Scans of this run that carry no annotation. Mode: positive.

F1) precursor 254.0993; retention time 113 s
172.0982 10000
195.0978 7251
193.0833 5991
254.0979 5605
79.0587 4285
193.0512 4065
82.0274 3845
116.0732 3845
159.1159 3735
181.0836 3462
237.1692 3186
133.0891 3022
179.0747 3022
214.1372 3022
222.1497 2966
227.0447 2966
196.1461 2913
190.9797 2856
98.9571 2803
230.1285 2803
233.0540 2747
212.9664 2693

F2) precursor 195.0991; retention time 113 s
195.0967 10000
82.0310 6465
177.0136 5034
185.0645 4829
179.1413 4761
89.0626 4353
170.9929 4353
126.9509 4285
153.0831 4219
107.0523 4082
185.0861 4082
165.0584 4014
177.0930 3945
144.0912 3743
107.0873 3538
136.0727 3538
95.0840 3264
99.0805 3062
145.0498 2993
109.9617 2245
175.0513 1973
134.1047 816

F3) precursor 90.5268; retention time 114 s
88.0241 10000
79.0200 4541
90.5244 3496
80.5737 2883

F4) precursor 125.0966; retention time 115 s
125.0977 10000
115.0368 5811
83.0913 4688
84.0217 4500
107.0893 4250
108.0915 1937
83.0515 1875
84.9591 1063

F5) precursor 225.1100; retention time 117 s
225.1116 10000
207.1350 2849
137.0979 2732
149.0952 2239
161.0225 2209
143.1098 2035
183.0525 1948
139.0743 1831
134.0886 1774
131.0899 1744
182.9907 1628
116.9724 1511
168.9919 1454
181.0836 1454
101.9518 1425
181.1237 1425
167.0618 1279
184.1003 1279
193.0817 1279
141.9610 1250
97.9668 1221
119.0868 1192

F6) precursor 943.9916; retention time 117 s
943.9938 10000
271.1608 4636
542.9608 4436
811.1206 4436
227.0388 4304
566.8901 3708
351.4202 3376
600.1667 3376
322.8419 3245
348.0556 3245
517.4154 3245
738.6617 3245
696.9982 3047
643.4574 2847
473.2346 2715
846.0026 2715
687.1190 2649
690.2231 2517
261.0593 2450
509.0699 2450
643.0591 2318
658.6698 2318

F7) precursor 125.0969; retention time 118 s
125.0940 10000
84.9610 7344
107.0839 6924
97.0696 4546
97.1049 3916
94.0266 3357
82.0724 3076
106.9885 3076

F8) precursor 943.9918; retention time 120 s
943.9910 10000
877.0613 1888
239.1171 1733
544.7964 1641
314.0334 1610
745.9733 1548
750.9225 1517
139.0320 1455
605.8242 1425
395.0665 1393
851.8638 1362
333.0078 1238
661.2177 1207
848.0501 1146
307.9019 1115
767.7292 1115
898.2534 1115
586.8525 959
843.0844 959
580.9103 898
483.1503 836
791.9390 836

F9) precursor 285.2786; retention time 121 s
285.2755 10000
186.1640 4182
191.0828 3750
103.0789 3606
227.0985 3511
227.0206 3364
263.1802 3269
89.0645 3125
131.0352 3125
114.0941 3076
263.0125 2981
181.0514 2886
253.9643 2739
143.1121 2595
186.1234 2500
198.0411 2500
201.1869 2452
245.8938 2356
97.0285 2307
227.0536 2307
265.8800 2260
267.2790 2260

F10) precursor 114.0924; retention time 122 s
114.0921 10000
97.0618 515
96.0821 497
96.9952 461

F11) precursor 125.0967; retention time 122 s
125.0980 10000
107.0863 3164
109.0505 1898
83.0514 1874
115.0261 1484
97.0618 1362
90.0220 1265
84.9609 1192
108.0935 1168
81.0687 925

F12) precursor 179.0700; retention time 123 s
143.1042 10000
162.0862 9370
95.0898 8945
160.1306 6528
176.0601 6421
125.0963 5264
85.0141 5156
121.0276 4946
131.9973 4946
164.0078 4946
172.0891 4946
179.0667 4526
133.0432 3789
143.0027 3264
126.1011 3157
167.1440 2737
160.0753 2000

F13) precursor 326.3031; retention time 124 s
285.2796 10000
286.2831 2742
267.2645 2466
215.2032 2355
113.0602 2050
284.8997 2023
127.1458 1967
173.1600 1884
265.1966 1855
307.1944 1855
239.0527 1718
149.1316 1689
303.2809 1663
198.8814 1635
129.0923 1606
154.9977 1606
269.2740 1578
227.0387 1552
183.1000 1469
209.0793 1469
267.1613 1469
217.0737 1385

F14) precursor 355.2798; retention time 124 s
355.2833 10000
215.0399 3899
295.1987 3601
183.1013 3550
195.0785 3501
313.2132 3450
197.0721 3350
145.1001 3301
295.1205 3301
195.0996 3101
353.1926 3101
199.0647 2949
338.9879 2949
353.1627 2900
194.9896 2800
335.0099 2649
255.9802 2600
295.0724 2549
332.0329 2549
335.7527 2500
184.1003 2450
224.1246 2450

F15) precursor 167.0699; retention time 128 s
125.9859 10000
149.0969 9807
107.0914 8060
149.9677 7863
126.9554 7670
84.9628 7477
107.1058 6117
125.0778 6020
167.0721 5243
81.0330 5050
123.0767 4757
95.0511 4660
120.0825 3883
143.9958 3883
97.9904 2815
151.0728 2525

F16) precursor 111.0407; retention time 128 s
96.0094 10000
88.0226 9203
87.0034 6934

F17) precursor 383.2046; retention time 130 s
223.0930 10000
183.0995 7520
225.1106 5498
241.0456 3389
243.1242 3223
225.0691 2852
221.0857 2810
222.0817 2810
240.0066 2561
367.2660 2561
301.1341 2520
288.1100 2438
211.0503 2314
226.0484 2190
169.0850 2148
205.0801 2107
136.0455 2067
162.9937 2067
184.1058 2067
224.0955 2025
253.1384 1984
189.0560 1942

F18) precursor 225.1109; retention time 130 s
225.1099 10000
166.1201 3560
183.0973 2971
191.1500 2559
95.0879 2147
163.0926 2147
149.0612 2029
197.0409 2029
127.1099 1970
147.0824 1912
184.1029 1912
206.0805 1912
207.1371 1912
114.0665 1853
137.0607 1853
165.0872 1853
153.0535 1705
167.0672 1705
208.1511 1705
209.1195 1705
121.1020 1647
158.0844 1647

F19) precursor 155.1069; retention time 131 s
155.1090 10000
124.9940 5967
113.9625 5405
95.0549 5244
86.9774 5083
137.0793 5083
137.0607 5000
121.0670 4436
112.1152 3953
139.9995 3708
129.1080 3145
95.0840 2822

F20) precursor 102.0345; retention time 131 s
88.0240 10000
79.0201 5581
91.0226 2355
97.0305 2102
78.9491 1848
79.1082 471

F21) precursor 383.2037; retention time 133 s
183.0981 10000
223.0932 9302
225.1100 6416
374.1171 4875
335.0900 3333
225.1305 3284
226.1081 3083
331.2327 3083
305.1698 3035
313.2061 2986
188.1031 2886
381.2063 2837
140.0677 2786
341.2059 2786
317.0740 2737
209.0797 2686
224.1015 2588
269.1120 2588
356.2891 2388
381.0938 2388
337.1091 2339
163.0063 2289

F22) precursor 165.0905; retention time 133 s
165.0929 10000
148.1234 5635
123.0834 4648
144.0459 4648
135.0618 4578
149.0235 4365
118.0478 4226
125.9873 3521
141.9776 3311
147.9782 3027
156.9567 2957
155.0200 2817
123.0525 2183

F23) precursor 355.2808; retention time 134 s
355.2844 10000
170.9825 4971
195.1035 4556
199.0721 4438
183.0990 4380
294.1374 3728
179.0668 3608
181.0809 3608
242.1147 3550
295.0776 3254
353.1590 3254
282.0113 3137
143.1098 3076
205.0573 3018
310.1038 2959
353.1254 2959
257.1489 2839
114.0920 2722
179.1120 2722
224.0531 2722
349.0094 2722
241.1412 2664

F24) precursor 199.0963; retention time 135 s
199.0939 10000
181.0892 7192
183.1041 6577
179.0834 5879
139.0789 5439
139.1141 5352
95.0512 5088
155.0967 5088
171.0327 5088
197.0437 5088
180.9498 5000
182.1525 4912
101.0584 4736
98.9571 4299
183.1358 4211
138.1217 4124
177.9750 4124
137.9091 4036
140.0442 4036
154.9457 4036
156.1010 3948
157.0862 3948

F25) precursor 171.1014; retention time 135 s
171.0988 10000
153.0915 9482
130.0268 5776
125.0652 5557
118.9675 5483
87.0405 5112
98.1065 4963
107.0545 4666
159.0658 4666
101.9959 4297
125.1208 4221
139.0390 4148
95.0521 4075
110.0639 4075
141.9041 4075
155.0373 3999
79.0569 3704
155.9893 3704
125.0985 3630
155.1041 3630
97.9688 3333
135.0770 3259

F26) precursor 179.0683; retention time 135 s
179.0699 10000
171.0951 8076
151.0385 7880
155.9843 7308
96.9424 6539
158.0669 6439
125.0934 6248
157.9819 6248
120.0650 6153
124.0512 6153
133.0042 5866
97.1029 5766
171.0605 5766
135.0802 5480
151.0141 5289
160.0803 5289
141.0907 5095
158.0394 4807
133.0592 4711
97.0246 4518
143.9624 4518
116.9810 4422

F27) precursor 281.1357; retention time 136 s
281.1334 10000
223.0954 9292
189.0969 5176
265.1513 4941
265.0477 4470
203.1458 4119
150.0221 3999
198.1335 3999
263.1239 3882
221.0518 3765
262.1236 3765
137.0630 3647
187.1174 3647
221.0725 3589
205.0003 3530
161.0628 3472
223.1257 3472
97.0990 3411
233.0783 3411
265.0947 3411
113.1110 3352
121.0276 3352

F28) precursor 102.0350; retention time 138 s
88.0268 10000
79.0198 4238
100.0298 3511
84.9610 3113

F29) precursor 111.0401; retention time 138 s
83.0478 10000
99.0125 9824
87.0090 9481

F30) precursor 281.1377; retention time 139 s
281.1384 10000
259.0683 9419
268.0742 9346
149.0228 6958
223.0990 6523
265.1412 6377
93.0499 5508
121.0320 5508
242.1177 5508
129.9950 5073
245.0341 5073
254.1640 5000
228.0553 4927
213.0273 4856
124.0867 4783
161.1309 4783
111.0798 4709
243.0559 4709
161.1031 4639
246.0403 4639
279.0843 4565
162.1317 4492

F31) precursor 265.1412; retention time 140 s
249.1152 10000
265.1432 8243
81.0698 7226
160.0602 7226
193.0899 6944
139.0390 6669
85.1011 6390
249.1472 6390
199.0384 6298
109.0319 6111
217.0737 6020
163.0748 5741
204.0648 5741
209.1162 5741
126.0431 5649
139.1141 5466
146.0955 5466
191.0126 5466
208.1002 5466
103.0405 5370
162.0963 5187
203.0586 5000

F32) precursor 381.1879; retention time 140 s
181.0851 10000
223.0945 8828
183.1004 8486
225.1100 7417
278.0656 4194
307.1281 3901
128.0800 3804
331.0952 3513
221.0784 3367
182.0881 3318
225.1405 3220
226.0958 3171
266.0876 3171
203.1288 3123
220.0598 3025
128.0441 2830
235.0857 2781
171.0397 2732
252.1334 2585
197.0799 2537
127.0786 2488
140.0724 2488

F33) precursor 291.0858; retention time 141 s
291.0857 10000
139.0384 8892
123.0442 4670
165.0542 4341
222.1260 2935
117.0777 2156
162.1318 2156
212.1389 2096
240.0064 2036
157.0862 2006
84.0800 1886
214.9583 1857
251.0392 1737
259.0971 1737
220.0893 1707
270.0913 1707
147.0474 1647
156.0588 1647
167.1029 1647
249.1466 1647
153.0535 1616
161.0678 1616

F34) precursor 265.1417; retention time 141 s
265.1404 10000
120.0824 3264
207.0964 2788
193.1866 2415
125.9650 2347
235.1010 2313
255.1253 2279
179.0641 2211
185.0699 2177
229.1283 2177
255.0840 2109
221.0872 2075
261.0656 2075
229.0832 2041
245.1493 2041
88.0375 2007
221.1079 2007
205.1454 1938
207.1440 1938
219.1044 1904
165.1299 1871
209.0822 1803

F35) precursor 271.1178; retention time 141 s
271.1196 10000
228.1195 2180
250.1706 2156
179.0455 1880
247.0248 1830
180.0817 1804
239.0720 1730
91.0396 1680
181.0916 1680
225.1097 1654
157.0065 1604
107.0502 1578
181.1613 1578
155.0027 1554
183.1708 1554
236.1385 1554
153.0535 1528
121.0976 1504
211.0943 1504
229.1193 1504
213.1056 1404
253.1387 1404

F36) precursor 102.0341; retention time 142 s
88.0251 10000
97.0304 4731
79.0167 4150
75.0144 3071
82.0220 3030
87.9778 2200
102.0320 2200
80.9059 1868
84.9573 1245
78.9509 955
79.0304 706
81.0115 664

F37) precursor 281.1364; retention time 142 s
281.1352 10000
221.0784 4443
223.0959 3372
101.0664 3296
163.0773 3223
247.1361 3186
265.1496 2964
149.0209 2815
182.0318 2815
101.1004 2778
187.0086 2666
257.0659 2520
187.0766 2482
139.0390 2407
218.1441 2407
225.1107 2407
207.0691 2371
273.1711 2371
279.0610 2371
109.0547 2333
195.0118 2296
259.0651 2260

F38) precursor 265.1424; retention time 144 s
265.1401 10000
122.0731 1289
242.0559 1271
118.0931 1252
177.1300 1252
95.0860 1198
120.0781 1198
169.0617 1180
206.0919 1161
213.0418 1107
179.1040 1089
248.1110 1089
115.0880 1071
99.0879 1053
197.0493 1053
206.0120 1053
226.1051 1053
209.1454 1035
249.1529 1035
133.1395 1016
203.0410 1016
229.0652 998

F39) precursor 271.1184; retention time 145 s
271.1168 10000
253.1231 1462
212.0713 1421
225.0789 1128
228.1144 1128
193.0511 1100
251.0486 1100
238.1068 1017
187.0820 989
91.0548 947
216.0848 878
183.0774 864
211.0096 850
160.9921 836
217.1059 836
219.0611 836
177.0850 807
210.1125 807
221.0428 807
226.0900 794
252.0986 794
212.0476 780

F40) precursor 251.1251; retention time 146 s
251.1257 10000
193.0828 3098
191.1114 3005
232.0674 2332
105.0724 2301
233.0842 2301
245.0807 2301
171.0265 2271
204.1187 2239
127.0740 2117
123.0479 2086
170.1178 2086
134.0977 2025
148.0627 2025
151.0946 1993
209.1194 1993
218.0324 1963
184.0704 1932
222.0870 1932
211.0904 1902
221.0694 1902
230.0982 1902

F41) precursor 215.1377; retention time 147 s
215.1408 10000
154.1225 4946
144.0792 4092
153.0889 3665
196.1008 2705
99.0464 2634
179.1092 2634
204.0647 2634
198.1453 2491
127.1121 2456
141.0292 2419
181.0968 2349
160.8987 2313
151.0754 2206
159.0305 2206
195.0783 2170
81.0705 2135
100.0755 2100
155.0694 2064
156.1059 2064
164.0764 2029
174.9932 2029

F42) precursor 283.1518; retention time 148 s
283.1512 10000
265.1057 1627
265.1409 1627
265.2529 1536
117.0884 1407
181.0139 1407
225.1072 1407
223.0915 1389
247.1341 1389
254.1480 1334
204.1159 1316
148.0869 1279
267.1554 1261
93.0728 1243
123.1141 1225
165.0915 1225
267.1294 1225
263.0414 1152
159.1434 1133
239.0586 1133
219.0287 1078
121.0428 1060

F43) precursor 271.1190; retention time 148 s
271.1198 10000
212.0701 1530
236.1353 626
254.0910 602
237.1567 594
235.1709 586
254.1797 586
166.0969 578
170.0634 569
123.0457 562
184.0812 553
254.1417 553
147.0485 545
197.0463 545
225.1672 537
228.1105 537
243.0588 537
262.1169 537
222.1170 529
227.1763 529
250.1673 529
238.1405 521

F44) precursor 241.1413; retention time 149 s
241.1405 10000
99.0429 3643
149.0999 3259
147.1208 2428
85.0635 2268
198.1166 2236
239.1047 2236
221.0605 2205
225.1147 2205
179.0414 2141
225.1521 2141
205.0770 2108
163.1118 2076
127.1099 2045
233.0963 2013
97.0265 1981
115.0751 1949
225.1564 1949
155.1139 1917
175.0432 1917
183.1014 1853
109.0650 1821

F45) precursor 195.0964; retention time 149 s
138.0643 10000
101.0583 9370
185.0508 9117
151.0462 8983
176.0863 8983
183.0254 8479
183.0739 8479
93.0306 8353
163.0696 8353
99.0846 8101
134.0931 7975
99.0460 7597
179.0639 7467
123.0788 7340
135.0779 7214
154.0684 7214
169.1443 7214
174.0426 7214
139.0694 7088
190.0329 7088
113.0580 6962
174.0688 6962

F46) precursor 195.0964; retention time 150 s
155.0669 10000
153.0510 6748
151.0360 5953
133.0903 5876
170.9785 5876
165.0890 5795
165.0536 5714
136.0755 5637
168.1297 5556
97.0676 5397
117.0540 5397
93.0517 5081
109.1029 5081
110.0707 5081
125.0584 5081
150.0914 5081
164.9740 5081
173.0474 5081
179.0731 5081
137.0373 4842
154.1252 4842
179.1038 4765

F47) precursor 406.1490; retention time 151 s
303.0865 10000
223.0914 6396
151.0383 5815
139.0390 5640
209.0734 4827
314.1918 4534
347.1747 4478
345.1203 4128
201.0486 4070
368.0394 4070
286.0818 3838
104.0743 3779
329.0435 3721
229.1222 3662
251.1241 3662
133.0798 3604
121.0559 3489
135.1194 3489
249.0272 3430
121.0734 3372
381.1983 3372
155.0842 3313

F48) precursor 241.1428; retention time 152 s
241.1405 10000
223.1202 3604
149.0959 3442
125.0954 3149
183.0999 3052
225.1503 2954
117.0734 2629
187.0765 2467
201.0218 2371
136.1219 2338
207.1033 2142
224.1214 2111
231.0823 2111
103.0405 2046
125.0607 2046
177.0970 2046
154.0462 2013
110.0617 1948
87.0441 1915
139.0776 1915
185.0454 1915
205.1937 1915

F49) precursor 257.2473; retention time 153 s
257.2498 10000
209.0993 3416
126.0631 3130
197.1273 3130
161.1308 3008
125.0518 2966
235.0917 2966
106.0754 2847
239.1592 2805
100.0517 2764
113.1363 2764
107.0872 2683
177.1379 2683
113.0644 2603
165.0992 2603
221.0842 2520
197.0882 2479
183.1062 2439
212.1229 2439
239.1940 2399
240.1296 2399
109.1003 2317

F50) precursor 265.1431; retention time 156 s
265.1412 10000
249.1111 3042
249.1449 2205
246.0466 1552
258.0869 1489
175.1038 1449
234.1022 1388
170.0376 1367
204.1075 1367
223.1345 1367
105.0338 1346
237.1232 1346
130.0517 1327
99.0757 1306
207.1408 1285
99.0441 1266
81.0687 1204
171.0891 1204
176.0785 1204
121.0276 1163
221.1523 1163
250.1108 1163

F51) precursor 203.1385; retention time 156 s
203.1413 10000
143.1089 2993
130.0874 2388
141.1119 2133
187.0959 2074
141.0930 2035
167.0687 2015
169.0854 1976
159.1220 1761
132.0636 1545
143.0550 1506
93.0682 1487
153.0486 1487
123.0833 1448
186.0366 1448
107.0872 1409
131.0352 1292
87.0609 1272
156.1375 1194
168.1040 1174
99.0757 1135
166.0916 1135

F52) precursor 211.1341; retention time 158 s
169.1250 10000
133.1022 5952
193.1247 5890
195.1031 5128
107.0872 4811
188.0649 4687
106.0181 4559
99.0452 4432
171.1020 4368
107.0522 4306
149.0563 4306
155.0729 4306
151.9634 4178
151.1151 4115
131.0807 4053
148.1257 4053
167.0718 4053
170.0764 4053
97.1009 3989
109.1003 3989
135.0802 3989
153.0912 3989

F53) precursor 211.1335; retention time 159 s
135.0819 10000
167.0701 8477
211.1363 8232
151.1131 7559
154.0916 7075
135.1194 6709
169.1236 6035
152.1166 4756
183.1653 4756
161.0551 4634
81.0722 4573
194.1547 4329
133.1035 4268
163.0772 4268
137.0605 4207
151.1508 4207
153.0883 4207
194.1298 4146
195.1477 4023
174.0661 3962
192.0993 3962
201.0853 3962

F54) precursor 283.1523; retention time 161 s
283.1505 10000
265.1410 2155
225.1077 1647
196.1266 1514
248.1320 1066
196.0792 969
112.0457 944
251.0801 944
267.1609 944
161.0652 908
267.2010 884
96.0830 836
265.1022 836
281.2004 836
250.1579 823
267.1295 823
253.0844 811
107.0872 799
213.1317 799
246.0871 799
167.0694 787
229.1252 787

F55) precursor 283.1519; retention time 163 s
283.1525 10000
265.1428 1699
247.1480 1136
99.0461 1091
114.0665 1091
238.2664 832
203.1118 796
243.1303 778
220.1293 760
267.1549 751
223.0959 715
109.1020 680
225.1096 680
126.9554 653
143.0717 635
221.1227 635
236.0591 635
85.0288 626
234.0323 626
83.0514 617
103.0764 617
125.0963 617

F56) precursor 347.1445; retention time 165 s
185.0809 10000
211.0759 8677
153.0550 4324
311.1302 3823
293.1196 3108
251.1051 2487
123.0453 2473
232.0898 2433
186.0857 2406
312.1324 2217
275.1082 1852
267.0987 1797
212.0784 1743
170.0534 1676
138.0673 1608
250.0931 1527
253.0880 1514
269.1171 1473
235.0703 1243
257.0971 1189
145.0688 1149
201.0769 1149

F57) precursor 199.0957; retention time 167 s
181.0854 10000
199.0942 7485
183.1385 7280
140.0450 6733
95.0476 6396
181.1210 6260
163.0739 6123
155.1190 5444
188.0758 5103
164.0714 5034
139.1116 4558
180.0751 4558
127.0808 4490
97.0696 4353
135.0829 4285
173.0736 4285
175.0302 4285
113.0581 4219
169.0410 4150
107.0831 4082
126.0877 4082
126.0542 4014

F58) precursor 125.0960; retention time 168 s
107.0859 10000
84.9609 9072
125.0938 8145
97.0990 3999
79.0569 2930

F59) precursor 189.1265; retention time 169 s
189.1253 10000
130.0898 8877
171.1054 6436
130.0472 5625
167.9739 5439
125.0970 4751
158.0594 4751
95.0918 4563
166.9853 4438
167.0618 4438
173.1129 4438
148.0629 4375
110.1084 4250
99.0441 4187
165.9817 4187
153.0909 4126
87.0442 3999
97.9963 3999
107.0852 3938
107.9427 3938
160.1306 3938
170.0926 3938

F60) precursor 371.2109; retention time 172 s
133.1031 10000
191.1435 7178
209.1542 5581
137.0957 4722
369.2292 4514
369.1833 3564
134.1054 3450
326.1724 2847
149.1352 2661
125.0941 2546
89.0589 1875
165.1679 1759
182.1928 1666
127.0434 1620
163.1498 1620
224.1364 1597
353.1581 1597
90.0937 1573
135.1207 1552
181.0872 1552
210.1583 1552
211.1624 1528

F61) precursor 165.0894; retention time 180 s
165.0873 10000
95.0860 7427
100.0338 6831
137.0257 6636
133.0638 6436
124.0841 6235
153.0461 6040
162.0609 6040
163.0621 6040
107.0482 5942
123.0459 5840
148.0435 5742
104.0398 5547
123.0882 5547
84.9610 5347
144.0627 5347
107.0872 5249
119.0836 4951
135.0456 4951
141.9776 4951
142.9861 4951
123.0172 4851

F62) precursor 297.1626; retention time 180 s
297.1661 10000
279.1417 5928
211.0745 5605
257.2505 2822
276.1000 2419
199.0740 2299
191.0995 2238
139.0530 2157
295.1603 2017
99.0430 1976
125.0785 1814
192.1171 1774
279.1710 1754
268.1964 1674
163.0570 1653
281.1427 1653
239.1331 1633
213.0922 1593
237.0918 1572
245.1213 1553
157.0862 1492
219.0965 1472

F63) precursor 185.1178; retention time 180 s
185.1205 10000
167.1055 5186
121.1020 4246
107.0852 3796
142.0771 3264
127.0778 3184
93.0748 2898
163.1170 2898
113.1004 2776
154.0759 2693
168.1391 2693
149.1028 2612
100.1133 2490
123.1186 2490
126.0958 2449
169.0847 2449
84.0563 2408
123.0789 2408
139.1152 2408
139.9901 2408
145.1024 2367
156.0685 2367

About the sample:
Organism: Homo sapiens
Acquired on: maXis
Preparation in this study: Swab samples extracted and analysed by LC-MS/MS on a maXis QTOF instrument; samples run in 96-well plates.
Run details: material: skin of right hand
Project: Amazon skin and environmental samples
